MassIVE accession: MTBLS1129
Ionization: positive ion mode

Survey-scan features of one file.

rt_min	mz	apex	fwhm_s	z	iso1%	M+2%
3.63	371.264	2.4e3	20	-	-	-
3.63	646.576	9.2e3	2	2	46	-
3.63	861.422	3.5e3	3	3	114	-
3.63	242.002	2.2e3	2	-	-	-
3.64	646.322	6.3e3	3	2	112	-
3.64	736.648	3.4e3	2	-	-	-
3.65	234.203	3.7e3	3	-	-	-
3.65	282.903	3.6e3	5	-	-	-
3.65	736.399	3.1e3	2	2	63	-
3.65	331.203	1.0e4	2	1	17	-
3.65	768.256	2.4e3	2	3	122	-
3.65	921.897	2.2e3	3	-	-	-
3.66	921.705	2.2e3	3	-	-	-
3.66	703.575	3.8e3	17	-	-	-
3.67	249.918	2.2e3	4	-	-	-
3.67	118.122	7.5e3	14	-	-	-
3.67	145.004	2.3e3	3	-	-	-
3.68	884.878	8.6e3	3	-	-	-
3.68	737.402	1.1e4	2	-	-	-
3.68	884.678	9.9e3	3	-	-	-
3.68	884.476	7.9e3	3	1	29	-
3.68	885.082	5.8e3	3	-	-	-
3.68	884.276	3.5e3	2	1	86	-
3.68	271.913	2.3e3	3	-	-	-
3.68	56.966	2.3e3	258	-	-	-
3.69	737.235	7.9e3	2	3	114	-
3.69	737.737	5.4e3	3	-	-	-
3.69	236.999	2.9e3	6	-	-	-
3.69	257.975	6.5e3	17	-	-	-
3.69	737.063	2.5e3	3	-	-	-
3.69	249.915	2.2e3	3	-	-	-
3.71	593.331	8.1e3	3	1	34	-
3.73	591.316	9.5e3	3	1	31	-
3.73	274.968	2.6e3	2	-	-	-
3.75	271.913	2.3e3	2	-	-	-
3.75	337.227	7.3e3	3	1	25	-
3.76	326.083	8.1e3	2	1	21	30
3.76	264.121	5.7e3	3	-	-	-
3.76	274.965	2.9e3	17	-	-	-
3.77	271.916	2.3e3	3	-	-	-
3.77	241.995	2.2e3	3	-	-	-
3.78	914.092	1.5e4	3	-	-	-
3.78	914.292	1.3e4	3	-	-	-
3.78	913.891	1.1e4	3	1	27	-
3.78	914.495	9.2e3	2	-	-	-
3.78	914.694	5.0e3	3	-	-	-
3.78	913.690	5.0e3	3	-	-	-
3.78	732.553	3.7e3	23	-	-	-
3.78	282.903	3.6e3	10	-	-	-
3.78	921.883	3.0e3	2	-	-	-
3.78	236.999	2.9e3	18	-	-	-
3.78	921.681	2.9e3	2	-	-	-
3.78	761.750	1.0e4	3	3	131	-
3.78	761.586	8.3e3	20	3	179	-
3.78	768.242	2.8e3	3	-	-	-
3.78	768.071	2.4e3	2	3	124	-
3.79	385.147	1.0e4	3	1	17	-
3.79	401.114	2.5e3	2	-	-	-
3.80	724.528	2.8e3	5	-	-	-
3.82	245.914	2.2e3	6	-	-	-
3.82	398.761	4.8e3	25	2	48	-
3.82	844.045	2.7e3	3	-	-	-
3.83	676.797	5.0e3	3	2	69	-
3.83	204.174	4.1e3	3	-	-	-
3.83	657.822	3.7e3	2	-	-	-
3.83	872.225	2.7e3	1	-	-	-
3.83	315.177	4.2e3	4	-	-	-
3.83	844.249	3.3e3	3	-	-	-
3.83	871.972	3.2e3	2	2	79	-
3.83	658.332	2.6e3	2	-	-	-
3.84	844.451	3.0e3	3	-	-	-
3.84	892.988	2.2e3	5	-	-	-
3.85	758.568	1.7e4	23	-	-	-
3.85	389.251	2.7e3	4	-	-	-
3.85	806.570	2.5e3	4	-	-	-
3.85	478.327	2.8e3	28	-	-	-
3.86	282.907	3.7e3	4	-	-	-
3.87	759.571	6.1e3	21	-	-	-
3.88	784.581	4.4e3	12	-	-	-
3.88	781.550	3.1e3	6	-	-	-
3.88	765.247	2.7e3	3	-	-	-
3.89	714.718	2.6e3	3	3	87	-
3.90	780.551	5.8e3	17	-	-	-
3.90	257.979	5.5e3	3	-	-	-
3.90	806.565	2.8e3	10	-	-	-
3.91	724.524	2.6e3	9	-	-	-
3.93	760.582	1.7e4	24	-	-	-
3.93	399.770	4.5e3	29	2	52	-
3.94	781.558	3.3e3	9	-	-	-
3.95	782.563	7.8e3	14	1	41	-
3.95	749.480	2.3e3	2	-	-	-
3.95	856.894	2.3e3	5	-	-	-
3.95	412.777	2.4e3	21	-	-	-
3.96	734.564	2.1e3	14	-	-	-
3.96	786.598	7.7e3	24	-	-	-
3.96	883.411	2.4e3	3	-	-	-
3.96	762.579	2.4e3	3	-	-	-
3.97	282.907	3.1e3	5	-	-	-
3.97	946.696	2.7e3	3	-	-	-
3.97	806.580	2.5e3	3	-	-	-
3.99	787.600	3.6e3	9	-	-	-
4.01	318.877	9.2e3	2	-	-	-
4.01	194.154	9.2e3	87	-	-	-
4.01	229.144	3.3e3	2	-	-	-
4.02	282.903	3.7e3	13	-	-	-
4.05	890.705	2.6e3	3	-	-	-
4.05	799.217	2.9e3	3	-	-	-
4.05	788.620	2.6e3	14	-	-	-
4.07	761.589	4.4e3	10	-	-	-
4.07	846.946	2.2e3	3	-	-	-
4.12	810.598	3.5e3	16	-	-	-
4.13	296.117	4.4e3	2	-	-	-
4.13	299.112	8.2e3	3	-	-	-
4.13	933.725	4.5e3	3	-	-	-
4.13	780.550	3.1e3	6	-	-	-
4.13	787.608	2.9e3	3	-	-	-
4.14	776.092	6.8e3	2	3	118	-
4.14	808.582	4.1e3	21	-	-	-
4.14	990.882	4.0e3	3	-	-	-
4.14	987.589	4.0e3	3	-	-	-
4.14	989.817	3.9e3	3	-	-	-
4.14	933.612	3.8e3	5	-	-	-
4.14	991.234	2.5e3	4	-	-	-
4.15	988.469	6.7e3	3	-	-	-
4.15	987.708	4.0e3	3	-	-	-
4.15	988.992	3.5e3	3	-	-	-
4.15	988.765	7.6e3	2	-	-	-
4.16	375.234	3.0e3	2	-	-	-
4.16	249.918	2.1e3	2	-	-	-
4.17	257.975	4.7e3	2	-	-	-
4.17	991.059	2.4e3	2	-	-	-
4.18	989.937	2.5e3	4	-	-	-
4.18	788.620	2.5e3	4	-	-	-
4.19	213.145	3.4e3	3	-	-	-
4.20	219.896	3.6e3	55	-	-	-
4.21	471.184	1.4e4	2	1	18	-
4.22	266.174	3.7e3	2	-	-	-
4.23	261.110	6.3e3	3	-	-	-
4.23	357.136	3.8e3	4	-	-	-
4.24	118.064	7.0e3	13	-	-	-
4.24	257.979	4.9e3	4	-	-	-
4.25	236.999	2.9e3	22	-	-	-
4.25	307.180	7.1e3	3	1	19	-
4.25	147.040	2.6e3	2	-	-	-
4.26	314.134	5.4e3	3	1	28	-
4.27	356.078	2.8e3	3	-	-	-
4.27	479.141	1.7e4	3	1	18	102
4.27	290.074	9.3e3	3	-	-	-
4.27	292.073	4.3e3	4	-	-	-
4.28	247.244	1.7e4	3	1	9	-
4.28	929.131	9.9e3	4	-	-	-
4.28	851.785	8.0e3	6	-	-	-
4.28	851.951	5.4e3	4	-	-	-
4.28	439.160	4.4e3	2	-	-	-
4.28	188.127	4.2e3	2	-	-	-
4.28	929.490	3.6e3	4	-	-	-
4.29	929.312	7.6e3	5	-	-	-
4.29	852.115	3.3e3	4	-	-	-
4.29	202.216	6.5e3	2	-	-	-
4.30	761.598	2.6e3	4	-	-	-
4.30	177.955	2.1e3	3	-	-	-
4.30	786.342	4.3e3	2	-	-	-
4.31	245.914	2.1e3	19	-	-	-
4.34	257.979	4.8e3	4	-	-	-
4.35	199.183	7.8e3	3	-	-	-
4.35	929.313	3.9e3	2	-	-	-
4.35	262.236	6.3e3	2	-	-	-
4.36	219.899	4.0e3	3	-	-	-
4.37	282.903	3.4e3	3	-	-	-
4.39	239.969	9.2e3	5	-	-	-
4.39	245.138	7.5e3	3	-	-	-
4.39	163.074	4.1e3	3	-	-	-
4.39	226.215	3.4e3	2	-	-	-
4.39	323.082	3.2e3	3	-	-	-
4.40	244.225	3.2e3	2	-	-	-
4.40	118.065	8.4e3	8	-	-	-
4.40	257.975	4.8e3	5	-	-	-
4.41	216.101	3.5e3	3	-	-	-
4.41	229.139	2.3e3	21	-	-	-
4.43	210.187	2.7e3	3	-	-	-
4.43	140.999	6.2e3	31	-	-	-
4.44	257.979	4.6e3	6	-	-	-
4.45	330.199	2.6e3	2	-	-	-
4.45	187.055	2.2e3	73	-	-	-
4.45	247.891	2.1e3	4	-	-	-
4.46	274.965	2.5e3	10	-	-	-
4.47	249.918	2.3e3	9	-	-	-
4.48	247.894	2.4e3	6	-	-	-
4.50	219.899	3.6e3	3	-	-	-
4.51	192.137	2.9e3	3	-	-	-
4.51	280.100	8.3e3	3	-	-	-
4.51	100.112	3.9e3	2	-	-	-
4.54	181.121	3.0e3	3	-	-	-
4.54	353.146	2.6e3	3	-	-	-
4.55	282.903	3.9e3	10	-	-	-
4.55	274.965	2.2e3	2	-	-	-
4.56	255.942	1.6e4	3	-	-	-
4.56	557.218	4.0e3	3	-	-	-
4.56	786.598	3.2e3	28	-	-	-
4.58	603.533	2.7e3	14	-	-	-
